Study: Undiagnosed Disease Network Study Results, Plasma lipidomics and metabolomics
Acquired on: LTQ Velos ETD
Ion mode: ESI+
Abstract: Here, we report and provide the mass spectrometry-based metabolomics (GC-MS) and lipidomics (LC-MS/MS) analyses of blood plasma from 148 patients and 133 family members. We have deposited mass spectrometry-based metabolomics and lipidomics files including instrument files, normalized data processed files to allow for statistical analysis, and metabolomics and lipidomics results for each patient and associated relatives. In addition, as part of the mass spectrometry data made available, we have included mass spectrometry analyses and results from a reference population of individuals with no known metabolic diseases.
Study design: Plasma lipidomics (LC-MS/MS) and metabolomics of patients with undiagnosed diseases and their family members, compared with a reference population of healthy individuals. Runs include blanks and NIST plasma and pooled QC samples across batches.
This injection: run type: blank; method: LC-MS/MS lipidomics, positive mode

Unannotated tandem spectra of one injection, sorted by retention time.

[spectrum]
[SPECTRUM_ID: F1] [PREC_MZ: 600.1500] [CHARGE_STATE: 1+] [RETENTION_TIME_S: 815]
m/z  intensity [%]
281.0304  9
282.1498  5
283.0739  8
297.1702  7
299.0971  8
301.1670  5
341.0543  6
342.1536  3
343.1179  8
356.2676  3
357.1253  9
359.1083  4
415.2320  5
515.0562  4
564.9876  14
581.1176  25
582.9272  100
583.5822  5

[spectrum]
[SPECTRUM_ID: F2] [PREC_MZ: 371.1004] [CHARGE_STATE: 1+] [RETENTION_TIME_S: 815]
m/z  intensity [%]
149.0446  6
266.9989  57
268.9777  4
281.0510  11
285.0096  100
299.0616  7
339.0377  3
355.0697  92

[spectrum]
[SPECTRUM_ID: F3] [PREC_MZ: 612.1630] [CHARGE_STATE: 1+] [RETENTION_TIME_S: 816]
m/z  intensity [%]
147.0650  9
149.0447  42
221.0847  10
223.0638  15
281.0511  100
282.0511  40
283.0481  95
299.0613  63
300.0621  32
301.0587  62
343.0139  15
355.0701  12
357.0671  12
357.1459  20
415.0373  14
416.0362  15
417.0341  80
505.1052  51

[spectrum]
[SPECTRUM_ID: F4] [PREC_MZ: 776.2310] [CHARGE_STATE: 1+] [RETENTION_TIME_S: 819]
m/z  intensity [%]
147.0652  4
149.0448  15
207.0324  3
221.0844  4
223.0636  23
225.0425  10
266.9990  15
281.0510  34
285.0094  25
297.0831  2
299.0616  23
326.9668  2
341.0175  37
355.0696  100
359.0284  25
371.1005  6
415.0367  6
429.0886  10

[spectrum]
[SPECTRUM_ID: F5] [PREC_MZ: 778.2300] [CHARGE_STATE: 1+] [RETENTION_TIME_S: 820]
m/z  intensity [%]
149.0447  27
223.0636  29
266.9976  17
281.0511  43
282.0511  14
283.0468  19
285.0104  30
286.0076  15
299.0598  28
301.0594  14
341.0166  31
342.0183  19
343.0147  29
355.0698  100
356.0700  48
357.0670  92
359.0300  18
361.0243  17

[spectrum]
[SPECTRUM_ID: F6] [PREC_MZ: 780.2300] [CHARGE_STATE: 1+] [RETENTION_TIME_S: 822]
m/z  intensity [%]
282.0900  8
283.0516  10
357.0418  13
371.1620  8
373.1440  21
430.1057  8
431.0739  15
432.1861  7
433.0590  9
447.1531  13
448.1187  9
449.0988  8
505.0546  34
506.0990  17
507.0661  23
521.1246  10
743.9799  12
745.0428  100

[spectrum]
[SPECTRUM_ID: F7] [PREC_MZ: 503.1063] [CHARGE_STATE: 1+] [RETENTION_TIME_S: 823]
m/z  intensity [%]
147.0655  30
149.0448  95
167.0554  12
221.0842  23
239.0948  7
281.0511  100
299.0615  63
326.9655  27
341.0179  19
344.9765  34
359.0282  13
415.0368  51

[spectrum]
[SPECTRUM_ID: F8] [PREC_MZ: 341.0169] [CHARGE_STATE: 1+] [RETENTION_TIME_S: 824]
m/z  intensity [%]
325.0105  100
325.9831  53
327.0021  4

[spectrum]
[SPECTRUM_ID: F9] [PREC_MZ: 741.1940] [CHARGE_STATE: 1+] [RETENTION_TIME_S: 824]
m/z  intensity [%]
265.1205  5
281.0182  72
283.1877  3
299.0932  12
341.1231  17
355.1352  14
414.9509  4
423.3393  3
429.1356  42
469.4164  3
502.1190  6
503.1437  100
519.4464  4
577.4609  3
694.4830  4
707.3890  6
724.4955  2

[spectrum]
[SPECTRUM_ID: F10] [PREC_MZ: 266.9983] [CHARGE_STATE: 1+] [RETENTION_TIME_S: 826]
m/z  intensity [%]
250.9680  5
266.9990  100

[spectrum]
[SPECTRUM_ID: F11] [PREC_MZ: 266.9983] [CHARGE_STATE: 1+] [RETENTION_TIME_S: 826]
m/z  intensity [%]
95.0401  10
123.0387  26
155.0987  11
165.1355  9
166.0078  12
176.0974  43
206.0211  34
207.2550  29
211.1124  26
231.1014  23
235.1701  13
249.1659  100
251.0038  45
253.2224  14
256.9170  8

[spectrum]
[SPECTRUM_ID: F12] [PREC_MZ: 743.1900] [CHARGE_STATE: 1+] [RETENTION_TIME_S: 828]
m/z  intensity [%]
281.0419  24
282.0223  6
283.0986  5
299.0996  3
300.0795  7
341.0933  3
356.9493  7
415.2699  6
429.4189  8
430.8355  19
503.0151  13
504.0191  6
505.0070  40
613.2737  6
637.9594  4
696.0128  4
708.1224  100
727.2380  5

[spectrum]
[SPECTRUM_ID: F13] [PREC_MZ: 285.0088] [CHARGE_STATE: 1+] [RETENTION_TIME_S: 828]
m/z  intensity [%]
241.9113  14
266.9984  48
268.9777  100
285.0091  80

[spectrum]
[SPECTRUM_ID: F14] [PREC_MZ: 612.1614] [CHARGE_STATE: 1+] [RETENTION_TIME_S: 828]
m/z  intensity [%]
207.0316  7
223.0637  58
225.0427  16
266.9987  5
281.0511  94
285.0101  6
297.0821  10
299.0617  60
355.0698  100

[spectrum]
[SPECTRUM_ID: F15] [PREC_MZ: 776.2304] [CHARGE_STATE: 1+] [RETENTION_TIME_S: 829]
m/z  intensity [%]
149.0449  15
207.0331  2
221.0831  2
223.0639  20
225.0430  12
228.1497  2
266.9992  13
281.0512  33
285.0099  22
297.0816  3
299.0620  21
341.0178  35
355.0699  100
359.0282  26
371.1005  5
415.0369  5
429.0880  10

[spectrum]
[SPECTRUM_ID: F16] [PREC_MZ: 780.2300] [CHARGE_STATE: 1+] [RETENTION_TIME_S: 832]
m/z  intensity [%]
280.9625  9
283.0729  10
299.0666  8
357.0217  10
358.0466  6
371.1254  11
373.0851  17
374.0283  8
431.0496  21
432.0862  7
433.0037  8
447.1407  17
449.0842  9
505.0891  23
506.1107  15
507.0165  23
743.1454  7
744.9195  100

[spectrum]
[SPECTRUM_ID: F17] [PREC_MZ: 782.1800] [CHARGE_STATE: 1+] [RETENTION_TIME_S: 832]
m/z  intensity [%]
508.0414  19
746.9306  100

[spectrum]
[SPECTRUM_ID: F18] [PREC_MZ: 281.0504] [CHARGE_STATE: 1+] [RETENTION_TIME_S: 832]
m/z  intensity [%]
111.9191  14
149.0230  9
150.0909  9
150.8540  6
161.0645  12
183.0685  23
207.1251  29
209.0280  17
221.1935  15
223.2797  8
240.2233  13
247.1240  14
253.2436  7
263.1502  100
264.1703  44
265.0930  46
266.9352  42
269.8611  17

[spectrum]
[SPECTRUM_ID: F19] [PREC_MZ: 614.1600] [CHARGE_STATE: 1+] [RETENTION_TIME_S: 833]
m/z  intensity [%]
207.0316  8
223.0638  64
224.0639  19
225.0578  25
227.0396  5
266.9984  4
281.0514  63
282.0518  27
283.0485  52
285.0095  7
287.0074  5
297.0822  8
299.0608  41
300.0630  17
301.0591  41
355.0698  64
356.0704  37
357.0677  100

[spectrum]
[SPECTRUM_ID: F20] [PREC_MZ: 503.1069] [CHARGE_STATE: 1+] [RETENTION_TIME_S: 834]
m/z  intensity [%]
139.0935  2
147.0656  31
149.0448  95
167.0557  10
198.9975  2
199.8434  2
221.0843  25
225.0416  2
239.0948  7
253.8245  2
281.0514  100
299.0616  64
326.9661  27
341.0178  24
344.9765  35
359.0289  15
415.0371  52

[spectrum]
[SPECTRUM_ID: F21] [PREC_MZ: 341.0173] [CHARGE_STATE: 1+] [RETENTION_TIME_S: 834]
m/z  intensity [%]
123.0006  3
137.0520  5
209.1736  3
255.3047  5
267.1616  2
281.3243  4
295.2859  2
296.2719  7
299.0393  6
323.2984  2
324.0884  3
325.0466  100
326.0132  73
326.9074  10
333.9225  3

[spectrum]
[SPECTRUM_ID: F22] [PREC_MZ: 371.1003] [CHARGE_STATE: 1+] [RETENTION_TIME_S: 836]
m/z  intensity [%]
149.0446  6
266.9989  57
268.9770  4
281.0509  9
285.0095  100
299.0619  8
339.0387  4
355.0698  88

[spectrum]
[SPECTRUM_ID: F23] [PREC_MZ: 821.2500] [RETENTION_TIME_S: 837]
m/z  intensity [%]
266.9968  76
346.0439  30
375.1423  75
507.1331  55
542.1439  25
559.0971  42
576.6215  57
581.0500  52
627.2463  30
636.5308  64
677.7652  92
734.5677  62
736.8645  26
745.4606  41
763.1035  100
785.1092  55
805.1478  46
806.0717  68

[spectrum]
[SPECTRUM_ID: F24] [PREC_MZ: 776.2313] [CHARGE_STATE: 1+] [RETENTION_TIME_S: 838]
m/z  intensity [%]
149.0447  12
221.0855  4
223.0643  15
225.0427  10
266.9990  14
281.0512  28
283.0314  3
285.0096  22
299.0622  20
341.0170  32
355.0698  100
359.0288  25
371.1020  3
404.1505  3
415.0442  3
429.0894  12
542.3230  4
690.8378  3

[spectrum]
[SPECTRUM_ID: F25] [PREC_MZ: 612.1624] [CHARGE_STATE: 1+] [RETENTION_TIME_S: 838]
m/z  intensity [%]
207.0321  5
223.0636  57
225.0428  14
266.9984  5
281.0511  74
285.0098  9
297.0821  9
299.0615  49
355.0698  100
371.1015  2

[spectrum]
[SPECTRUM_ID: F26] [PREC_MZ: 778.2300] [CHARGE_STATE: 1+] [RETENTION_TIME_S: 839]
m/z  intensity [%]
280.9819  24
355.1451  16
357.0709  16
371.1503  19
373.0712  29
429.0579  15
430.0579  12
431.0508  19
445.0376  14
446.1164  15
447.0863  25
503.1613  23
504.0438  17
505.0858  44
521.1833  12
741.5810  17
742.5338  39
743.1852  100

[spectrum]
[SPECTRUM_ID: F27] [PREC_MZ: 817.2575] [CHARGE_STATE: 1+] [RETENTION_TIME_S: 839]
m/z  intensity [%]
265.2523  11
338.2967  23
469.4745  14
503.4621  18
514.4435  13
542.3953  20
581.1786  17
595.2000  18
702.5834  9
732.3152  30
736.9672  14
755.9358  24
756.8882  38
780.9771  17
793.5563  13
798.3188  11
799.6167  100
800.6612  25

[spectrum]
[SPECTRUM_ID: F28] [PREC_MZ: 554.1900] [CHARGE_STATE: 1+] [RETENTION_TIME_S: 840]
m/z  intensity [%]
220.9960  8
223.0551  5
356.0024  2
357.0968  5
370.9816  39
372.0320  30
373.0877  100
445.1927  6
446.1109  11
447.0258  62
536.5131  4
537.3444  3

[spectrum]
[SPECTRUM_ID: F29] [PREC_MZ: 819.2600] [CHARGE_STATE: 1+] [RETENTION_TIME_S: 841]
m/z  intensity [%]
374.9507  23
379.2899  30
387.1803  25
410.9572  25
429.1214  23
491.3292  47
562.3192  29
596.1796  30
643.1863  25
649.5515  65
671.3033  30
689.6370  33
734.2695  100
737.2181  22
745.7258  33
759.4783  34
789.5505  55
800.7877  23

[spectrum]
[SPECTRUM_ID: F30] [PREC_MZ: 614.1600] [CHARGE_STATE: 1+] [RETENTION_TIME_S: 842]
m/z  intensity [%]
207.0338  6
223.0638  64
224.0641  17
225.0583  26
227.0396  6
281.0512  62
282.0513  28
283.0484  45
285.0102  6
287.0070  5
297.0826  7
298.0812  4
299.0607  37
300.0618  15
301.0587  32
355.0699  62
356.0701  37
357.0673  100

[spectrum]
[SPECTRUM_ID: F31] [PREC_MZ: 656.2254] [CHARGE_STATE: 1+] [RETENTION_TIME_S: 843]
m/z  intensity [%]
147.0649  3
149.0443  7
221.0835  9
223.0643  14
251.0935  4
266.9994  12
281.0509  23
285.0094  17
299.0618  15
325.6842  4
328.8308  4
341.0174  14
355.0701  100
359.0258  9
371.0970  3
400.9856  4
415.0299  4
429.0918  6

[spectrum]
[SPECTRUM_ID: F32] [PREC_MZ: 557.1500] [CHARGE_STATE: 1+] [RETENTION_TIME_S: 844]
m/z  intensity [%]
371.0910  35
372.2288  10
373.1106  27
374.1142  45
375.0963  28
376.1116  20
427.2679  14
448.0188  15
449.1757  13
450.1816  18
471.7800  26
494.2661  11
499.0543  26
521.2163  16
538.5517  26
539.3017  100
540.3157  26
548.6942  48

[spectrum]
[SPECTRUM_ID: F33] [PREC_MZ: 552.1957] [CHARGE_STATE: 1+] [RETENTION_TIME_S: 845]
m/z  intensity [%]
98.9899  7
112.0023  6
157.1826  6
161.1221  6
200.1299  7
221.0836  15
223.0635  58
225.0435  14
281.0510  29
285.0090  20
299.0607  22
341.0193  20
344.8348  6
355.0695  100
427.1707  7

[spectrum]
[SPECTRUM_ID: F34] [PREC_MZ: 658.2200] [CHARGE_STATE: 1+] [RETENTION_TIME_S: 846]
m/z  intensity [%]
223.0853  5
225.0901  3
354.9737  20
356.0463  14
357.0761  27
370.9722  14
372.0801  7
373.0269  22
445.0757  3
446.1443  5
447.0656  14
579.1772  6
593.3514  10
594.3322  30
595.0678  100
600.4622  3
623.0825  4
641.4897  4

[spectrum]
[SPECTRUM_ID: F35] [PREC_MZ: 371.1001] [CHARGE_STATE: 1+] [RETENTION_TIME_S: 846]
m/z  intensity [%]
149.0444  5
266.9987  57
268.9780  3
281.0509  11
285.0094  100
299.0614  6
339.0408  3
355.0695  82

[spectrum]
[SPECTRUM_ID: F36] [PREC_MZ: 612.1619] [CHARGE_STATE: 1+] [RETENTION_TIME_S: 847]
m/z  intensity [%]
207.0321  7
223.0636  71
225.0427  19
266.9988  5
281.0510  73
285.0097  9
297.0819  8
299.0614  44
355.0696  100
371.1015  3

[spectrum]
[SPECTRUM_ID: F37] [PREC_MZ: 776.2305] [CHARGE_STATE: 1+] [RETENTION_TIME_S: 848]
m/z  intensity [%]
149.0445  15
167.0703  4
223.0633  21
225.0421  5
266.9990  12
275.0743  5
281.0515  34
285.0093  22
299.0600  23
341.0176  37
355.0695  100
359.0298  23
371.1028  6
424.4811  4
429.0883  13
557.0022  4
653.4429  4
772.9849  4

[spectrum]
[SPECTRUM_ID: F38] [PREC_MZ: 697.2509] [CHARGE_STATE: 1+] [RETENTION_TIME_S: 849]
m/z  intensity [%]
309.2068  18
371.1828  19
421.0682  16
479.3898  18
549.4565  16
567.2217  17
609.0444  53
612.0983  57
613.0306  32
623.4335  19
633.9575  26
637.3588  27
651.4335  18
661.2692  19
663.4496  16
678.8630  19
679.5334  100
680.6366  43

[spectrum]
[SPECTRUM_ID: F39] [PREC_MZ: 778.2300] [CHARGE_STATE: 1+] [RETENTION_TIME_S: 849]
m/z  intensity [%]
281.0675  13
355.0674  15
356.1017  13
357.0496  15
371.1661  14
372.1374  11
373.0750  13
429.0538  13
430.0964  9
431.0537  19
445.1013  11
447.0505  30
503.0632  12
504.0942  14
505.0449  35
521.1597  9
742.0119  23
743.0457  100

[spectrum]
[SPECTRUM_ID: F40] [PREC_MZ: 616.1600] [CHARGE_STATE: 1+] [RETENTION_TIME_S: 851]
m/z  intensity [%]
281.0899  7
281.9852  4
283.0287  12
284.0172  4
285.1089  4
297.0465  6
298.0374  6
299.0343  18
300.0253  7
301.0967  12
302.1886  3
357.0466  7
359.1151  6
373.0682  7
374.1600  4
375.1460  8
597.1841  5
598.8727  100

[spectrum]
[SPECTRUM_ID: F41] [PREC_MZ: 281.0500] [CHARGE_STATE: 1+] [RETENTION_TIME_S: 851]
m/z  intensity [%]
140.9774  7
149.0617  22
151.0019  21
179.1877  7
193.1267  22
203.1631  14
205.0442  23
206.1350  32
207.1720  64
235.1074  17
236.1927  9
239.0006  13
245.0743  8
263.2020  100
265.0217  36
266.1277  9
266.9693  17
269.0359  7

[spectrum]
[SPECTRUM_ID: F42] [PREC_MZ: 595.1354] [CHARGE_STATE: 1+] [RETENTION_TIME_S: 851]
m/z  intensity [%]
179.9743  82
262.7058  96
277.9035  75
303.9789  85
395.9711  87
406.4856  93
465.4774  100
553.5794  81
570.2263  87

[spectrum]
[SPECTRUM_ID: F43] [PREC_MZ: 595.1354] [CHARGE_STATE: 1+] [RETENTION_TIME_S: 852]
m/z  intensity [%]
281.0135  100
297.0582  63
298.0971  6
299.0192  36
355.0443  53
357.1618  13
371.0363  49
373.0530  12
491.2934  6
510.0089  11
532.8838  13
535.0241  9
537.4609  12
551.0990  13
576.3642  9
577.4090  24
578.1260  7
578.9485  7

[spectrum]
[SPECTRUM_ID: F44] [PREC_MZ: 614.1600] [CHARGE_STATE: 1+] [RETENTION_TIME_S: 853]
m/z  intensity [%]
207.0319  11
223.0634  88
224.0626  22
225.0591  39
227.0392  9
266.9971  9
281.0516  56
282.0526  21
283.0483  46
285.0113  6
297.0841  8
299.0605  44
300.0621  14
301.0584  35
355.0698  69
356.0702  36
357.0671  100
460.4398  6

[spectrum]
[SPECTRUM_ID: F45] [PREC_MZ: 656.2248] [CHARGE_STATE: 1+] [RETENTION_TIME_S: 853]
m/z  intensity [%]
98.0498  6
160.0502  6
195.8867  6
221.0840  8
223.0601  9
225.0461  7
266.9998  11
281.0516  22
285.0089  25
299.0618  19
321.2989  7
330.2355  6
341.0171  14
355.0697  100
359.0285  9
424.7112  6
504.9323  7

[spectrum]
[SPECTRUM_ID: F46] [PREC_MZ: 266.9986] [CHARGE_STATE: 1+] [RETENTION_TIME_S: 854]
m/z  intensity [%]
98.8704  1
108.9384  1
145.1042  3
250.9686  3
251.9898  1
266.9994  100

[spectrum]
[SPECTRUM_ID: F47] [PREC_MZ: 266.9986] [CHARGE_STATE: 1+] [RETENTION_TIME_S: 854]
m/z  intensity [%]
119.0952  7
122.0513  7
123.0807  31
128.9104  8
136.9877  17
145.1896  17
152.1004  7
161.1158  12
169.1158  7
176.1196  12
209.1668  22
211.2431  11
221.0486  22
224.0543  8
225.1153  23
231.2661  31
248.1733  11
249.1871  100

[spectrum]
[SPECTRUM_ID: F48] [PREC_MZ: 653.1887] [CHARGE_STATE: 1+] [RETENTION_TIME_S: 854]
m/z  intensity [%]
351.2238  27
365.2011  33
415.2617  58
421.2857  45
423.2917  28
451.1958  28
491.3150  43
516.7972  48
568.1780  78
593.8394  79
595.2701  42
607.4911  46
609.2909  28
610.1916  36
634.6158  61
635.3515  100
636.2770  61
637.0414  79

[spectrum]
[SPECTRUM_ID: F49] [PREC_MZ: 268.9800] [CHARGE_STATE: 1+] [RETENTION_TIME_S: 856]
m/z  intensity [%]
95.1147  24
99.0217  12
104.9326  9
109.0486  10
123.0096  24
127.0116  12
139.1337  9
166.1913  10
175.0314  8
187.0077  43
195.0407  13
209.2408  60
210.1847  20
225.0445  10
232.9970  44
251.1623  100
252.2410  33
253.1721  11

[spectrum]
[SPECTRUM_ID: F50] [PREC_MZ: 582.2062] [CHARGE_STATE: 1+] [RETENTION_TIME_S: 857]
m/z  intensity [%]
237.0565  45
311.1010  6
371.0800  9
532.4921  11
533.1401  100

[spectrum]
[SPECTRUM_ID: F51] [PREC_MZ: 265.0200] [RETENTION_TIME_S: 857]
m/z  intensity [%]
264.0353  1
264.1628  1
264.9462  1
264.9591  1
264.9716  1
265.0197  100
265.0764  1
265.0972  2
265.1122  2
265.1354  1
265.1563  1
265.1691  1

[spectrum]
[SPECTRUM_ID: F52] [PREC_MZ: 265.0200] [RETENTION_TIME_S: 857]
m/z  intensity [%]
121.0768  9
123.0840  7
137.0314  7
141.0524  5
147.1117  7
148.9780  8
151.1112  7
177.0879  8
179.1118  5
179.9466  7
205.1050  17
206.0716  83
207.0643  11
209.2445  7
219.1780  12
229.2122  8
246.2191  7
247.0805  100

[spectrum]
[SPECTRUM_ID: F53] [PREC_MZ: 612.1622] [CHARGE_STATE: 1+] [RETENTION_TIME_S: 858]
m/z  intensity [%]
149.0442  3
207.0309  6
223.0636  71
225.0428  17
266.9984  4
281.0509  72
285.0088  9
297.0828  7
299.0613  47
355.0696  100

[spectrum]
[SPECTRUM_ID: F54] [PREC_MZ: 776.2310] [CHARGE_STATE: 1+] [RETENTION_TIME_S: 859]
m/z  intensity [%]
109.0028  5
149.0440  11
194.8178  5
221.0784  5
223.0645  20
225.0428  7
266.9982  10
281.0510  33
285.0093  16
299.0609  21
330.8127  5
341.0173  35
355.0696  100
359.0278  23
398.7668  5
429.0936  10
455.1385  5
574.3961  6

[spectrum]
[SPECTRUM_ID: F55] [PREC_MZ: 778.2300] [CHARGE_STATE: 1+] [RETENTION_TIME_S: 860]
m/z  intensity [%]
281.0045  16
355.1751  12
356.1920  10
357.1341  17
371.1540  15
372.1125  11
373.1910  11
429.1530  13
431.0638  25
445.0939  15
446.2458  12
447.1000  21
503.0985  13
504.0994  18
505.0786  46
521.2344  25
741.4915  11
743.0106  100

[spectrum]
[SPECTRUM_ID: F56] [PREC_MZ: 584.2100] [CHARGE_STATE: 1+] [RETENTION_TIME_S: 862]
m/z  intensity [%]
237.0598  19
238.0451  10
239.0548  11
371.1667  4
373.1409  5
499.1071  2
533.2711  3
535.0529  100
567.4122  3

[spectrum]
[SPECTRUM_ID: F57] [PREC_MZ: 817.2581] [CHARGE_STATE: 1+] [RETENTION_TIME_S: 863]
m/z  intensity [%]
370.9732  9
385.3724  10
547.3229  10
548.2324  8
573.3661  19
692.6060  10
697.7150  13
732.3042  23
743.7623  10
757.1753  32
758.7800  9
772.9310  9
781.1412  10
782.0590  13
797.9180  11
798.6027  51
799.5406  84
800.6735  100

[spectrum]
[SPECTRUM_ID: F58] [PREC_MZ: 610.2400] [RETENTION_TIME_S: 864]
m/z  intensity [%]
149.0441  12
168.1115  5
169.9057  7
189.9734  6
197.1049  5
216.2329  6
221.0844  24
277.1108  15
279.1075  12
281.0511  23
285.0112  7
299.0604  20
311.2940  10
333.7825  6
355.0696  100
357.0696  8
415.0358  16
513.9891  5

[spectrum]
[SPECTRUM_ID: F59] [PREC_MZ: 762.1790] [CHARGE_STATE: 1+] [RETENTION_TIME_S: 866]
m/z  intensity [%]
149.0447  38
221.0843  23
223.0635  32
225.0434  14
281.0511  40
285.0095  17
299.0616  21
341.0177  15
344.9768  14
355.0699  70
359.0282  13
400.9840  100
415.0365  38
418.9947  25
460.9511  18
475.0027  22
489.0551  21
534.9684  27

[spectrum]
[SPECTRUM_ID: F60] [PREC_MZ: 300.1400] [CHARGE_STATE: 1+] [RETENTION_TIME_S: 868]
m/z  intensity [%]
81.0950  19
141.1573  11
168.1967  13
171.0169  16
194.1028  16
195.0358  12
200.0809  10
202.9876  11
205.1376  12
226.0495  13
240.9982  12
242.0728  22
254.2795  15
264.3184  13
265.0618  16
277.7758  18
282.1662  78
283.1797  100

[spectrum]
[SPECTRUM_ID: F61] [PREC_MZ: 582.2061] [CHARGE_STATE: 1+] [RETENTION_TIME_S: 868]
m/z  intensity [%]
237.0792  100
311.0972  7

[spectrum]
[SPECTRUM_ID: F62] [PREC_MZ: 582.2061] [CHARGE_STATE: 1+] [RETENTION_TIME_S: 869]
m/z  intensity [%]
237.0401  45
311.1035  6
355.0917  3
371.1996  10
385.1980  2
478.5524  2
497.0042  12
497.9347  3
519.3718  5
522.2843  4
531.6004  3
533.1185  100
546.2371  3
563.7188  4
564.4508  7
565.4021  7
566.1040  5
573.3433  4

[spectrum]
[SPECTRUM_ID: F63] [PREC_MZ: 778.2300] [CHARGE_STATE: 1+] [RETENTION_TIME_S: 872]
m/z  intensity [%]
281.0054  11
355.0482  9
357.1018  13
371.1227  13
372.0995  9
373.1053  10
429.0939  14
431.0659  20
445.0319  8
446.1627  11
447.0362  18
502.9787  20
504.0314  18
505.1085  42
521.1520  10
692.9810  8
741.6486  10
742.9896  100

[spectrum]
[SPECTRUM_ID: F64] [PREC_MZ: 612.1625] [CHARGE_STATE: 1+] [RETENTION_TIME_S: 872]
m/z  intensity [%]
221.0860  6
223.0636  55
225.0423  16
281.0506  73
285.0075  8
297.0816  6
299.0616  45
300.8355  10
328.8301  6
355.0695  100
356.0656  6
357.0678  8
357.1467  23
377.8347  5
437.1806  4
510.7443  7
518.4927  5
537.2800  4

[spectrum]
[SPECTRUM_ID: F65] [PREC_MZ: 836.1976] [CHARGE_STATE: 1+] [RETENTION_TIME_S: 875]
m/z  intensity [%]
159.1295  54
221.0900  53
231.2167  44
280.8262  50
315.6615  65
329.7519  54
355.0713  100
359.0226  53
377.4112  53
400.9883  71
441.1270  53
492.3748  51
652.5696  56

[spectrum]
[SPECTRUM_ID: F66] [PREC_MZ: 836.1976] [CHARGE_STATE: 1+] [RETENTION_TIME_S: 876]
m/z  intensity [%]
355.0502  22
371.1672  15
415.0880  8
429.1323  13
430.9856  12
445.1209  6
487.6920  6
563.0011  56
578.9797  100
653.0837  26
750.8701  15
751.7670  6
776.5960  6
785.2171  7
799.8339  6
801.0576  29
817.7921  7
818.5867  12

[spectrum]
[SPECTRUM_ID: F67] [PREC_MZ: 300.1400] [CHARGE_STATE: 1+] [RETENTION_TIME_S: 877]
m/z  intensity [%]
123.0586  13
124.0583  6
147.0195  7
152.1620  7
170.0895  7
180.1217  7
199.9930  14
236.8924  9
240.0046  8
241.1601  7
242.0567  21
254.0330  15
256.0275  10
258.1816  15
264.1754  7
265.2749  11
282.1251  22
283.1457  100

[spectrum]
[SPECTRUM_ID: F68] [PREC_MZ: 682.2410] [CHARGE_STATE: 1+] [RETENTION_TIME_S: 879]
m/z  intensity [%]
206.9855  15
225.1114  15
277.1181  75
295.1736  65
355.1157  84
371.0586  100
429.1230  14
445.1145  52
547.4099  20
577.0361  86
597.1482  36
622.0040  18
626.5045  30
646.6580  47
647.3238  84
664.6793  43
665.4440  25
673.5929  25

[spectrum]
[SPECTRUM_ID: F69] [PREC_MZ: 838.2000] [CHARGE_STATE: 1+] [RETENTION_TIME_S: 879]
m/z  intensity [%]
281.0826  16
341.0060  11
355.1611  23
356.0780  11
371.0434  21
429.1339  14
431.0592  12
503.1096  37
563.0687  17
565.0208  44
579.1627  27
580.9626  89
655.1277  38
753.1820  27
761.6837  10
791.6311  15
802.9880  100
819.5599  10

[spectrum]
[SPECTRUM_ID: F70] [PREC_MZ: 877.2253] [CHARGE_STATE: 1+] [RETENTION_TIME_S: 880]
m/z  intensity [%]
633.6730  11
727.7551  11
741.0067  22
791.1149  12
791.9216  21
792.8530  25
803.8740  12
815.7835  11
817.0953  11
817.9678  12
819.1118  13
832.5576  12
835.2586  10
841.2305  14
847.4632  19
858.7163  29
859.6475  100
860.5587  38

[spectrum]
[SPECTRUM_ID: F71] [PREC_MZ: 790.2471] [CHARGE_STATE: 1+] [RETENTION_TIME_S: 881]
m/z  intensity [%]
125.9747  29
133.0858  91
184.0735  61
200.7914  30
203.8162  30
271.2897  30
315.2476  28
328.8385  39
336.0458  32
337.1929  30
341.0178  44
355.0717  62
357.1464  100
359.0298  38
364.8905  32
371.1631  55
584.4337  30
637.7770  29

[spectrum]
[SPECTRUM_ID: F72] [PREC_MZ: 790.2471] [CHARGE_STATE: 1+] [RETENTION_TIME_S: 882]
m/z  intensity [%]
281.0097  50
355.1754  43
369.0783  31
371.1347  44
385.1300  54
429.0969  38
443.1012  35
445.0782  29
459.1264  48
503.1364  33
517.0369  84
705.2910  76
729.7078  34
754.2979  68
755.1973  100
771.5496  32
772.5089  52
773.4689  80

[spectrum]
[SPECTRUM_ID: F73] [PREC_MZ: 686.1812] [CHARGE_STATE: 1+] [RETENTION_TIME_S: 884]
m/z  intensity [%]
149.0449  2
207.0328  3
223.0636  24
225.0426  10
266.9988  13
281.0509  28
285.0096  22
297.0807  3
299.0611  17
341.0174  12
355.0696  100
359.0284  8
371.1007  4
429.0882  8

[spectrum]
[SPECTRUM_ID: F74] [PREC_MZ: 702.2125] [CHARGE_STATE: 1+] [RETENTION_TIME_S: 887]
m/z  intensity [%]
147.0655  4
149.0448  13
207.0326  4
221.0843  6
223.0637  33
225.0428  11
237.0795  4
266.9988  13
281.0512  25
285.0096  24
297.0819  5
299.0614  18
341.0175  49
355.0698  100
359.0284  35
371.1013  4
429.0883  16
